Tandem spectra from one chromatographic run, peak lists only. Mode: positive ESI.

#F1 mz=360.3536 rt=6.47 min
91.021 578
268.286 735
269.288 140
360.353 999

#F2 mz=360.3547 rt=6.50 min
90.944 41
91.021 571
92.024 82
158.939 36
268.285 759
269.288 154
360.352 999

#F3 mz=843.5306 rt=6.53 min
226.934 71
314.274 61
353.259 109
379.277 198
380.279 91
605.282 68
615.499 60
617.511 999
618.508 374
843.528 319

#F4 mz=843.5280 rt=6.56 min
353.260 88
379.283 82
437.185 64
605.293 116
615.495 68
617.511 999
618.513 424
620.515 63
840.507 57
843.530 369

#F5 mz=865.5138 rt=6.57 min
330.898 84
333.228 61
341.294 65
583.248 85
584.264 100
602.515 59
609.266 91
643.526 111
863.497 58
865.515 999

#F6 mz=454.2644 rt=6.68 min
336.279 999
337.283 234
418.286 117

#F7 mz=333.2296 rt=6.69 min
98.029 46
105.040 25
113.054 39
147.056 14
218.849 13
330.721 12
333.229 999

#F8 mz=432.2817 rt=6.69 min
162.089 76
336.279 999
337.283 207
364.276 387
365.279 83
372.258 111

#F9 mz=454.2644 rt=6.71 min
336.280 999
337.283 226
418.286 100

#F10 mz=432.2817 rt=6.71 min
162.089 71
336.279 999
337.283 212
364.276 374
365.279 87
372.258 92

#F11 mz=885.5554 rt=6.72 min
336.280 288
337.284 58
418.287 999
419.290 256
454.264 183
455.267 47
456.262 46

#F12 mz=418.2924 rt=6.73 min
120.073 67
336.280 999
337.283 260
350.296 576
351.299 125
364.312 180
382.321 41
386.274 47
418.289 44

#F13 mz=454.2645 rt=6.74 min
336.279 999
337.283 249
418.286 108

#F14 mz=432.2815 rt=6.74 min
162.089 79
336.279 999
337.283 217
364.276 362
365.278 80
372.258 84

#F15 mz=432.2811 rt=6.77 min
162.089 67
336.280 999
337.282 237
364.276 410
365.279 72
372.258 85
374.257 47
400.255 49

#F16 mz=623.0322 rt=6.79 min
331.944 112
393.964 195
413.970 109
415.966 135
455.981 159
475.990 196
477.985 354
540.004 882
558.014 312
623.032 999

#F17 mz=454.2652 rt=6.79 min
336.280 999
337.283 246
418.286 103

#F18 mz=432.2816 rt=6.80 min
144.075 67
162.089 81
336.279 999
337.282 198
364.274 376
365.278 56
372.255 118

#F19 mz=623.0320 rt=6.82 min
331.944 112
393.963 182
413.971 117
415.966 125
455.982 189
475.991 193
477.985 363
540.004 894
558.015 290
623.032 999

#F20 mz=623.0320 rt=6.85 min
393.962 200
413.970 133
415.966 131
455.982 176
475.990 205
477.984 329
540.003 855
541.006 100
558.016 261
623.032 999

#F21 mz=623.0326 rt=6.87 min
393.963 166
413.970 120
415.967 108
455.983 160
475.990 193
477.985 317
540.005 822
541.006 102
558.015 274
623.032 999

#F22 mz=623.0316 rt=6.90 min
331.943 87
393.963 195
413.969 119
415.965 131
455.982 152
475.991 194
477.985 312
540.004 853
558.015 268
623.032 999

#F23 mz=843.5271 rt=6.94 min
310.917 60
353.261 138
379.275 119
605.294 63
615.510 62
617.514 999
618.517 527
619.523 86
841.517 59
843.537 236

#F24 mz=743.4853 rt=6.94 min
194.983 999
195.987 97
237.205 67
299.051 142
337.259 78
359.021 95
549.480 178
572.470 81
603.535 197
743.483 156

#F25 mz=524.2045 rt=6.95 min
262.910 158
334.264 999
335.267 267
362.266 183
370.242 429
371.245 157
406.219 503
408.219 380
416.273 468
430.269 253

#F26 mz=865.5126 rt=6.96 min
341.301 47
583.252 133
584.261 53
602.502 73
609.282 54
643.523 162
644.528 75
863.493 93
865.517 999

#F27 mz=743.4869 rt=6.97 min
194.983 999
226.933 144
313.259 59
549.488 131
571.463 89
572.479 63
575.509 85
603.530 163
741.613 70
743.484 256

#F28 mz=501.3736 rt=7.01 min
163.049 999
164.053 88
177.067 264
207.079 141
239.110 88
363.281 50
393.291 111

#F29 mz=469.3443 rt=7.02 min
80.915 48
163.048 999
164.048 58
177.066 121
179.088 45
200.932 57
239.114 64
240.219 70
363.276 45

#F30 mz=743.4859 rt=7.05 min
194.982 999
195.987 98
200.930 99
299.050 93
313.260 215
335.248 135
549.487 133
603.523 96
604.544 118
743.486 151

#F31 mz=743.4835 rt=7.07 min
194.983 999
195.987 119
200.932 164
313.261 362
335.247 203
359.023 109
549.483 254
603.530 171
604.538 110
743.491 243

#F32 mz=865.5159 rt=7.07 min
313.270 56
583.247 98
589.228 46
602.513 53
643.530 153
644.536 109
863.482 71
865.512 999

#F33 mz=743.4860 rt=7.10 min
194.981 999
200.930 129
299.052 154
313.267 138
335.247 212
344.972 108
549.498 113
550.488 99
603.536 223
743.485 291

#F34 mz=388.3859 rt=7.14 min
91.021 417
296.319 714
297.322 125
388.386 999

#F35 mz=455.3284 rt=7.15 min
71.052 46
336.278 252
352.319 51
455.327 999

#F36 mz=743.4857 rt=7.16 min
194.982 999
200.931 66
299.047 89
313.263 202
335.245 159
549.492 148
571.470 107
573.477 67
603.536 144
743.495 209

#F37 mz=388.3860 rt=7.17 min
91.021 420
296.319 836
297.323 146
388.386 999

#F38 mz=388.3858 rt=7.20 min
91.021 446
92.025 48
296.318 767
297.321 157
388.385 999

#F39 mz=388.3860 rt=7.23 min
91.021 466
92.025 34
296.318 763
297.321 124
388.386 999

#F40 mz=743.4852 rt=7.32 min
194.983 999
313.262 171
335.247 118
359.021 103
549.487 118
571.469 156
575.498 81
603.536 170
604.540 80
743.487 160

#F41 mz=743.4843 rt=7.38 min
194.982 999
237.201 77
299.049 91
313.259 100
335.252 138
336.918 55
549.486 56
550.491 105
603.532 147
743.487 141

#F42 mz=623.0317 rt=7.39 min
393.962 183
413.970 145
415.967 116
455.982 195
475.990 212
477.985 320
540.004 858
541.007 116
558.015 288
623.031 999

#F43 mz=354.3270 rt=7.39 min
99.050 134
102.058 42
256.247 999
257.254 155

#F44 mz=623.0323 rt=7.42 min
331.943 95
393.962 194
413.970 127
415.966 102
455.982 155
475.989 180
477.986 344
540.003 801
558.015 231
623.031 999

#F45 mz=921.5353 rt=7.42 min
593.203 109
625.220 999
626.226 492
627.221 379
628.224 135
643.234 304
644.238 109
645.236 172
903.522 130
905.521 163

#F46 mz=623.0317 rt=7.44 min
331.943 105
393.964 191
413.971 114
415.966 113
455.984 157
475.990 154
477.985 314
540.004 864
558.015 274
623.032 999

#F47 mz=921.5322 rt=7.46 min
226.928 99
625.224 999
626.220 317
627.217 423
628.222 180
642.219 109
643.234 366
644.238 209
865.510 100
921.535 201

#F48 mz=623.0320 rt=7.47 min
331.943 89
393.964 203
413.970 106
415.966 128
455.981 149
475.989 182
477.986 301
540.003 792
558.015 273
623.032 999

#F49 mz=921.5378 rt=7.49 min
583.210 93
625.222 999
626.223 547
627.221 413
628.225 108
642.227 88
643.229 487
644.236 253
645.237 208
865.516 131

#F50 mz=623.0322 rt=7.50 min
331.942 102
393.964 172
413.971 125
415.967 106
455.984 175
475.989 185
477.986 335
540.004 960
558.015 294
623.032 999

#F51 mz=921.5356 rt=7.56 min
593.200 141
625.224 999
626.222 538
627.219 315
628.225 169
643.231 474
644.232 230
645.232 259
903.515 113
905.521 101

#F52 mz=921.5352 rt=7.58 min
625.220 999
626.223 437
627.218 298
628.225 165
642.235 120
643.234 319
644.227 113
645.232 151
903.524 102
921.531 100

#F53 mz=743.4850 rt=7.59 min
194.981 999
200.930 64
313.263 61
549.486 113
573.492 83
574.483 84
575.499 69
603.534 125
741.615 87
743.489 169

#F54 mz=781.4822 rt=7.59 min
184.051 118
194.980 80
219.194 92
337.266 137
573.486 333
574.491 121
609.463 999
610.468 502
611.465 441
612.471 137

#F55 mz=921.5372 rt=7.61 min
625.221 999
626.223 449
627.219 392
628.223 165
643.234 480
644.238 223
645.229 289
904.531 132
905.520 87
921.551 144

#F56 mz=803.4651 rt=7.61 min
194.983 999
195.986 59
200.932 62
573.487 124
595.468 116
767.485 251
768.490 114
803.457 106

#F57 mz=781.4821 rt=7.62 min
121.073 150
194.984 129
216.904 96
219.190 108
237.204 204
573.483 353
609.463 999
610.466 505
611.463 433
612.467 202

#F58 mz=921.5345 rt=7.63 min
593.193 103
625.223 999
626.226 497
627.225 320
628.226 136
642.232 77
643.231 403
644.235 130
645.232 93
903.519 113

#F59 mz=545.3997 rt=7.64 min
177.066 999
178.069 92
207.079 658
208.082 75
253.125 111
283.137 144
329.182 75

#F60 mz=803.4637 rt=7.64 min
194.982 999
573.487 118
574.494 49
595.469 116
596.475 45
767.487 210
768.490 112
803.471 125

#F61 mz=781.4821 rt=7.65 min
135.089 100
263.223 190
337.263 125
347.225 150
573.491 253
574.489 134
609.466 999
610.466 620
611.461 684
612.467 146

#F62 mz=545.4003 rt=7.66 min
177.066 999
178.069 77
207.079 680
208.082 51
253.126 122
283.139 101
329.183 49

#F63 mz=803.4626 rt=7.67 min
194.982 999
573.482 143
574.489 80
595.465 151
611.462 48
767.487 202
768.494 99
769.501 56
803.467 92

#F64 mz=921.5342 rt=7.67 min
593.198 91
625.221 999
626.224 350
627.222 430
628.227 130
642.230 123
643.230 433
644.237 155
645.226 110
921.532 98

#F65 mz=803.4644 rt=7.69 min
194.982 999
195.988 61
573.486 134
574.489 44
595.464 94
596.481 45
767.482 239
768.496 102
803.471 84

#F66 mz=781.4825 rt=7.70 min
95.053 127
184.052 150
219.193 150
337.267 139
573.486 282
574.494 111
609.462 999
610.466 359
611.468 399
612.468 120

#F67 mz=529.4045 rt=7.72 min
163.049 999
164.049 68
177.067 261
179.081 51
207.079 159
209.094 49
239.109 107
283.139 59
421.322 157
422.324 63

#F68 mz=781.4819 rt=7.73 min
123.093 88
237.202 130
263.224 86
337.265 108
573.486 290
574.488 105
609.466 999
610.469 530
611.462 442
612.454 116

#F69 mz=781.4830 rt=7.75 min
123.087 100
184.052 147
219.190 110
237.204 119
573.486 269
574.509 89
609.468 999
610.468 592
611.462 506
612.463 122

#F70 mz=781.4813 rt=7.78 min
81.035 77
95.053 156
149.106 95
200.934 83
237.204 127
573.484 230
609.464 999
610.466 455
611.463 311
612.466 100

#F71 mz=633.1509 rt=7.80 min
100.008 19
164.048 9
276.181 34
293.198 11
346.781 14
355.055 12
357.063 14
358.058 8
447.072 8
633.149 999

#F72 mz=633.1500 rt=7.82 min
73.011 11
100.008 14
118.021 10
184.868 12
225.025 9
276.189 14
301.045 12
355.064 12
357.061 17
633.150 999

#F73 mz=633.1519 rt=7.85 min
100.008 59
118.021 67
184.867 105
226.934 48
284.799 39
328.231 52
346.781 47
357.061 36
598.400 50
633.150 999

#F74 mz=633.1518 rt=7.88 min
181.059 43
184.867 65
226.930 39
284.798 34
633.151 999

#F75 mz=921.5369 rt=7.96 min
565.199 82
625.221 999
626.222 399
627.221 410
628.222 130
643.232 396
644.234 170
645.227 100
903.527 105
921.543 122

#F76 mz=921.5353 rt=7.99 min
625.220 999
626.223 400
627.220 339
628.223 139
642.231 86
643.232 387
644.233 205
645.232 140
903.521 89
921.531 119

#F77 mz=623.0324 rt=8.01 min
393.962 177
413.970 111
415.966 106
455.982 168
475.990 159
477.985 283
540.003 802
541.007 93
558.015 284
623.032 999

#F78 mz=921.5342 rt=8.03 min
625.220 999
626.224 498
627.221 474
628.224 113
642.232 87
643.231 427
644.234 205
645.226 175
903.520 114
921.537 122

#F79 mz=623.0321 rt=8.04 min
331.944 92
393.962 182
413.969 100
415.965 113
455.983 140
475.988 186
477.985 305
540.004 840
558.015 262
623.031 999

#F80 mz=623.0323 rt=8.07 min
331.942 100
393.962 154
413.971 108
415.967 117
455.984 171
475.991 180
477.986 310
540.003 848
558.014 257
623.032 999

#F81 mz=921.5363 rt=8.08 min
625.221 999
626.223 403
627.221 342
628.217 94
642.221 88
643.230 458
644.234 171
645.228 196
904.530 98
921.533 95

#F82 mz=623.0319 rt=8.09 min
331.943 106
393.963 183
413.971 118
455.983 155
475.989 166
477.985 332
540.003 838
541.008 112
558.015 275
623.031 999

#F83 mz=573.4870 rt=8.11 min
95.053 202
121.071 226
135.089 164
149.105 89
161.110 159
184.867 148
239.219 185
261.203 193
346.781 214
573.487 999

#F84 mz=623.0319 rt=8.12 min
393.964 182
413.970 110
415.965 109
455.982 153
475.989 153
477.986 313
540.004 801
541.005 95
558.015 244
623.032 999

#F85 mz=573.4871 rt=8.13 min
81.035 121
109.071 137
121.073 165
135.093 106
149.109 126
184.865 119
239.221 119
261.207 122
346.781 171
573.485 999

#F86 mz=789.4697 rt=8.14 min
198.954 498
199.957 23
216.966 50
284.800 31
323.187 36
489.259 25
511.233 49
573.489 110
574.489 50
789.469 999

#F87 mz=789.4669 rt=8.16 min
176.972 23
198.954 537
216.966 84
323.186 46
489.255 40
511.242 73
512.235 27
573.490 112
574.489 60
789.468 999

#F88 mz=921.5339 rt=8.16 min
593.196 71
625.220 999
626.225 414
627.220 307
628.221 123
642.223 73
643.232 353
644.230 154
645.232 132
921.537 85

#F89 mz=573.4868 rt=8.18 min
93.036 107
109.071 169
119.057 113
121.073 185
133.072 85
147.091 77
239.221 80
261.208 105
346.777 73
573.486 999

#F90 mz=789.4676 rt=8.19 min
194.983 28
198.954 515
199.960 21
216.966 68
323.183 39
489.257 36
511.239 53
573.488 103
574.491 47
789.469 999

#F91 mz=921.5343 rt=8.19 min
625.221 999
626.225 400
627.219 289
628.222 147
643.231 339
644.235 183
645.233 134
789.465 96
903.530 105
921.531 122

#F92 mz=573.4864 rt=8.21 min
93.035 111
95.053 162
107.053 111
109.071 113
121.071 89
133.075 75
135.090 140
147.092 85
261.210 110
573.484 999

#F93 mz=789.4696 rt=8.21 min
198.954 572
199.958 28
216.965 54
323.187 47
489.253 53
511.238 55
533.216 29
573.489 107
574.490 39
789.469 999

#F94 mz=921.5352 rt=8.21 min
625.221 999
626.223 395
627.219 307
628.219 108
643.230 352
644.234 196
645.230 133
789.474 81
903.519 87
921.539 89

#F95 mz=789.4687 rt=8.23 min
194.981 34
198.954 697
216.966 90
323.183 46
437.200 30
489.256 35
511.238 85
573.483 84
574.491 49
789.468 999

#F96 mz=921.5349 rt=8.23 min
625.221 999
626.225 421
627.221 339
628.219 111
643.231 353
644.235 188
645.229 138
789.471 96
903.525 121
921.531 108

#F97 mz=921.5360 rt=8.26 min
625.223 999
626.224 375
627.219 345
628.222 99
642.223 101
643.232 415
644.234 152
645.231 155
903.526 91
921.536 111

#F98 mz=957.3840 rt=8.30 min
198.954 183
216.961 51
789.470 999
790.470 473
791.475 119

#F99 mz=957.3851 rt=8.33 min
198.954 205
789.469 999
790.471 419
791.478 131

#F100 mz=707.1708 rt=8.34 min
184.874 12
223.041 15
284.797 16
299.049 23
346.776 12
355.062 19
357.054 30
397.331 17
537.479 16
707.172 999

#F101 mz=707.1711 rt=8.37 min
200.933 14
223.046 14
284.802 14
284.991 14
355.059 32
356.063 14
357.061 39
361.018 13
431.083 20
707.170 999

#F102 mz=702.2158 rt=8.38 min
223.044 274
224.046 120
281.035 129
299.052 284
341.010 230
355.059 999
356.059 295
359.019 388
371.093 206
429.081 185

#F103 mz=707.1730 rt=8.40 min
115.057 66
129.075 59
184.867 83
200.933 55
342.765 48
405.330 51
406.325 55
537.488 126
705.460 57
707.171 999

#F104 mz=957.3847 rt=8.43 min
198.955 193
789.469 999
790.473 390
791.481 94

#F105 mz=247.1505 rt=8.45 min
107.033 102
124.059 999
148.060 134
205.133 46

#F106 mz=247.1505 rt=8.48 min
124.059 999
125.065 55
148.061 142
165.087 115
195.849 48

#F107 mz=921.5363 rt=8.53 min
625.221 999
626.224 362
627.220 356
628.221 115
642.224 102
643.232 421
644.235 180
645.232 128
903.522 104
921.535 126

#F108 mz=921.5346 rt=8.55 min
625.221 999
626.226 377
627.220 343
628.219 112
642.224 88
643.231 387
644.235 157
645.230 148
903.523 100
921.529 91

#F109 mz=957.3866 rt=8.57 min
194.981 58
198.953 214
216.965 55
789.468 999
790.474 483
791.485 147
792.478 43
815.485 86
816.493 44

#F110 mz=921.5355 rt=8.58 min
625.223 999
626.224 434
627.219 384
628.221 118
642.224 88
643.231 403
644.235 182
645.231 125
903.524 97
921.534 97

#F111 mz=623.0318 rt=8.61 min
331.943 109
393.962 196
413.971 115
415.967 118
455.983 165
475.989 164
477.985 303
540.004 879
558.015 293
623.032 999

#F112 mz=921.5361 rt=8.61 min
625.222 999
626.224 438
627.220 399
628.222 114
642.225 104
643.232 402
644.235 176
645.231 142
903.524 110
921.536 102

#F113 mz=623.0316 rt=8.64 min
331.942 90
393.963 171
413.970 112
415.966 112
455.982 159
475.990 197
477.986 306
540.004 881
558.014 282
623.032 999

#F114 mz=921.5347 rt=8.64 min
625.221 999
626.226 406
627.219 358
628.220 122
642.222 85
643.231 404
644.234 188
645.232 153
903.524 105
921.533 128

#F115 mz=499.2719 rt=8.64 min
158.942 60
162.883 61
184.868 275
252.858 43
284.798 105
302.827 50
496.456 48
497.383 40
499.272 999

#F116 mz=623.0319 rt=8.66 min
331.942 114
393.962 187
413.971 128
415.965 109
455.982 197
475.990 196
477.985 326
540.004 867
558.014 272
623.031 999

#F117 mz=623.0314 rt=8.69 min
331.943 104
393.964 180
413.971 126
415.966 103
455.982 123
475.989 161
477.986 327
540.003 790
558.015 294
623.032 999

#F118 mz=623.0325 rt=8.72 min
393.964 163
413.970 105
415.965 109
455.983 163
475.989 169
477.984 316
540.004 814
541.005 101
558.015 292
623.031 999

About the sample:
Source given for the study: Rivulariaceae
MS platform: maXis
Method: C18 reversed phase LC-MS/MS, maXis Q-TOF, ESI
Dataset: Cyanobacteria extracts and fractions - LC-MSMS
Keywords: Rivulariaceae, Cyanobacteria
